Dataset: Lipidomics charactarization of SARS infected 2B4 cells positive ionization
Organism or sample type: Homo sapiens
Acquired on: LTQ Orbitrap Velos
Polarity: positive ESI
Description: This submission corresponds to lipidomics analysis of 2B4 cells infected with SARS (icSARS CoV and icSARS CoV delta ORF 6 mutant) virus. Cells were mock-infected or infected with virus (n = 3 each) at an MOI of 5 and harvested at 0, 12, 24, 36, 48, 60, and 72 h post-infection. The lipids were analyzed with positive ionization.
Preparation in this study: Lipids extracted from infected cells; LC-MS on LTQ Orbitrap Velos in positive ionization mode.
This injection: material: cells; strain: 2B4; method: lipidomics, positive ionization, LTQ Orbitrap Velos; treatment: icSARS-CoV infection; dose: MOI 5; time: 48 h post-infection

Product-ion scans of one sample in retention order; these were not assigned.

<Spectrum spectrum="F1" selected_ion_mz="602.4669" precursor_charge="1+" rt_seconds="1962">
<mzs>265.2567 313.2419 314.2737 319.2803 341.3568 546.3917 570.5063 584.4966 585.3331 593.5557</mzs>
<intensities>11 18 16 7 7 18 100 21 13 8</intensities>
</Spectrum>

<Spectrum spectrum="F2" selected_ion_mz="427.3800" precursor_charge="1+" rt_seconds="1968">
<mzs>128.9703 185.0835 203.0638 269.1439 287.1628 297.1466 315.2014</mzs>
<intensities>6 48 19 44 7 29 100</intensities>
</Spectrum>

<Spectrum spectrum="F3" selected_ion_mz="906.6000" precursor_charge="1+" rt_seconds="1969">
<mzs>283.1168 429.0045 624.4935 626.6218 646.5040 648.6472 721.5533 765.5663 888.5808 889.6849</mzs>
<intensities>9 12 10 20 100 9 21 12 67 15</intensities>
</Spectrum>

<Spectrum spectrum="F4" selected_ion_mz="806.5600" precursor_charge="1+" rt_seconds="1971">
<mzs>184.0141 184.9786 185.9695 606.5566 607.5880 621.5709 788.5394</mzs>
<intensities>100 19 5 6 26 9 15</intensities>
</Spectrum>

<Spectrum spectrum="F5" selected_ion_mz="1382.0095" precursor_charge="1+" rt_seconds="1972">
<mzs>678.5157 692.5953 704.5106 718.5515 861.5758 887.6469 1322.9785</mzs>
<intensities>90 12 100 15 7 7 5</intensities>
</Spectrum>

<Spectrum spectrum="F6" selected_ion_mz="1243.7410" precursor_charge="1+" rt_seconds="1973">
<mzs>450.4487 552.1717 566.4281 678.5680 737.7085 1002.5889 1058.6426 1158.7642 1171.7462 1225.8221</mzs>
<intensities>17 15 45 36 17 24 17 18 17 100</intensities>
</Spectrum>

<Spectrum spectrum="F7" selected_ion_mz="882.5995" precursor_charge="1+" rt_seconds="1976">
<mzs>283.0530 621.5386 622.5301 623.5444 683.5370 699.4479 795.4836 822.5556 847.5786 864.6937</mzs>
<intensities>31 14 100 21 8 9 26 7 8 76</intensities>
</Spectrum>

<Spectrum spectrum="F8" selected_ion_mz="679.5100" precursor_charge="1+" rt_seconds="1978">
<mzs>183.9992 184.9911 567.2833 623.4022</mzs>
<intensities>100 14 9 76</intensities>
</Spectrum>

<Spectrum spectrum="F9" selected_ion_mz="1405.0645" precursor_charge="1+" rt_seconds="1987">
<mzs>701.5820 704.5302 718.5269 887.5979</mzs>
<intensities>62 74 8 100</intensities>
</Spectrum>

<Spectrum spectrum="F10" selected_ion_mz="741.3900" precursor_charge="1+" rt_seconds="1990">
<mzs>135.1164 155.0097 184.0722 185.0757 186.0757 211.0348 263.8568 295.0910 666.5837 719.3015</mzs>
<intensities>8 34 100 21 8 23 7 6 6 6</intensities>
</Spectrum>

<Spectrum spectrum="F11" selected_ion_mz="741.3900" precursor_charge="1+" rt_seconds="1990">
<mzs>183.9945 600.5359 678.2938 682.4805 723.7159 724.3741</mzs>
<intensities>6 24 6 6 17 100</intensities>
</Spectrum>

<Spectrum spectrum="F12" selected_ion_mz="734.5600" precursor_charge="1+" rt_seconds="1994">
<mzs>183.9966 496.3183 549.5055 716.5729</mzs>
<intensities>89 19 8 100</intensities>
</Spectrum>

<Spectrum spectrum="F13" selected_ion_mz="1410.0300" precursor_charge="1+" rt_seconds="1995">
<mzs>678.5890 704.5153 705.5554 706.5496 719.6266 720.5991 731.6866 888.6547 889.6283 1351.0507</mzs>
<intensities>5 65 100 64 15 11 5 9 5 9</intensities>
</Spectrum>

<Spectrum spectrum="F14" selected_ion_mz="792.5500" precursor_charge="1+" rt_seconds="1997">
<mzs>184.0148 605.5436 606.5634 607.5730</mzs>
<intensities>24 13 20 100</intensities>
</Spectrum>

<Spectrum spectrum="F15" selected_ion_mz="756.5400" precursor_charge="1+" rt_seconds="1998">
<mzs>184.0140 184.9981 185.9925 615.5227 738.5322</mzs>
<intensities>100 26 12 4 4</intensities>
</Spectrum>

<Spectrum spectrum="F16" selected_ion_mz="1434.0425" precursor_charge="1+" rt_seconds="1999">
<mzs>704.5374 718.6571 730.5537 744.6022 913.6354 1375.0835</mzs>
<intensities>92 12 100 13 7 7</intensities>
</Spectrum>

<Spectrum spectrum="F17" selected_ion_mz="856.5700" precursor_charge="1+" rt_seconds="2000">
<mzs>183.9927 184.9827 185.9816 657.5881 671.5825 769.5277 838.6583</mzs>
<intensities>100 22 5 11 12 8 11</intensities>
</Spectrum>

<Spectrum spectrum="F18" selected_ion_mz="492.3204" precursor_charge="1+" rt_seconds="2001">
<mzs>264.2469 435.3010 436.2766 437.1826 473.4805 474.4323 475.3043</mzs>
<intensities>10 11 28 18 4 57 100</intensities>
</Spectrum>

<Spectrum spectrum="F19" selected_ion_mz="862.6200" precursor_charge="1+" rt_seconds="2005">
<mzs>146.9817 184.0724 207.9967 236.0265 264.2671 393.7996 502.5145 543.4302 557.5765 682.9397</mzs>
<intensities>7 100 22 13 13 5 5 9 5 5</intensities>
</Spectrum>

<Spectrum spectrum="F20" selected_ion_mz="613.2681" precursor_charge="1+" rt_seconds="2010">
<mzs>239.1667 339.9480 596.1946</mzs>
<intensities>40 16 100</intensities>
</Spectrum>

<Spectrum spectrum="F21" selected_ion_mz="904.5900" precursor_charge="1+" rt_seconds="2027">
<mzs>299.0514 547.4747 604.5405 605.6536 719.6833 721.3912 817.4821 845.5499 886.7891 887.7647</mzs>
<intensities>15 25 21 83 13 15 14 95 100 50</intensities>
</Spectrum>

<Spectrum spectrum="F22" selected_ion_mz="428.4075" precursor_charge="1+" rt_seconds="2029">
<mzs>185.1125 270.2498 428.4115</mzs>
<intensities>44 71 100</intensities>
</Spectrum>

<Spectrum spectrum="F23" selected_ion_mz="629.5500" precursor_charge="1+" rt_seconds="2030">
<mzs>267.2287 271.1975 289.1915 341.2906 342.2830 343.2995 345.2575 555.5235 573.4777 611.4180</mzs>
<intensities>5 10 7 100 41 25 23 4 5 7</intensities>
</Spectrum>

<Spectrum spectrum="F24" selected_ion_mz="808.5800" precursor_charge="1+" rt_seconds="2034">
<mzs>183.9941 184.9076 482.3366 537.3931 621.4590 623.5912 649.4432 650.4513 667.5588 790.5953</mzs>
<intensities>100 5 21 5 6 6 13 22 7 81</intensities>
</Spectrum>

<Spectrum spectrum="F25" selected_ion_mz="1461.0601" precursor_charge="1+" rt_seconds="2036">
<mzs>730.5917 731.6050 744.5864 745.6565 913.6857 914.6112 1402.0751</mzs>
<intensities>100 96 12 13 4 4 5</intensities>
</Spectrum>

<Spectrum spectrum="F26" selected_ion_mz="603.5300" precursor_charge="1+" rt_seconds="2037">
<mzs>135.0357 247.1935 263.1772 265.1969 319.2196 321.2436 341.2775 529.4946 547.4625 585.4656</mzs>
<intensities>9 16 16 100 20 25 43 24 14 12</intensities>
</Spectrum>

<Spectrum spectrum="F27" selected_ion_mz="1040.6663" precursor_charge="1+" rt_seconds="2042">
<mzs>518.5008 536.4984 554.6898 698.5764 860.7014 878.6236 1022.6744</mzs>
<intensities>5 21 4 4 14 5 100</intensities>
</Spectrum>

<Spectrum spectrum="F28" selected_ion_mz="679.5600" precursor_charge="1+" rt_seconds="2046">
<mzs>184.0047 185.0131 186.0134 567.3461 595.4083 605.3934 607.3810 623.3839 661.4573</mzs>
<intensities>90 24 7 5 19 8 8 44 100</intensities>
</Spectrum>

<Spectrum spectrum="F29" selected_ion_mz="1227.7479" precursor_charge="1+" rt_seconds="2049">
<mzs>753.6143 844.7595 986.6168 1006.7104 1024.7715 1042.6721 1098.6864 1154.8187 1164.9362 1209.7305</mzs>
<intensities>18 29 20 19 22 25 57 100 21 59</intensities>
</Spectrum>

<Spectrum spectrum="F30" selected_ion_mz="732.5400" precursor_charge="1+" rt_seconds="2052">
<mzs>183.9909 184.9962 185.9814</mzs>
<intensities>100 26 11</intensities>
</Spectrum>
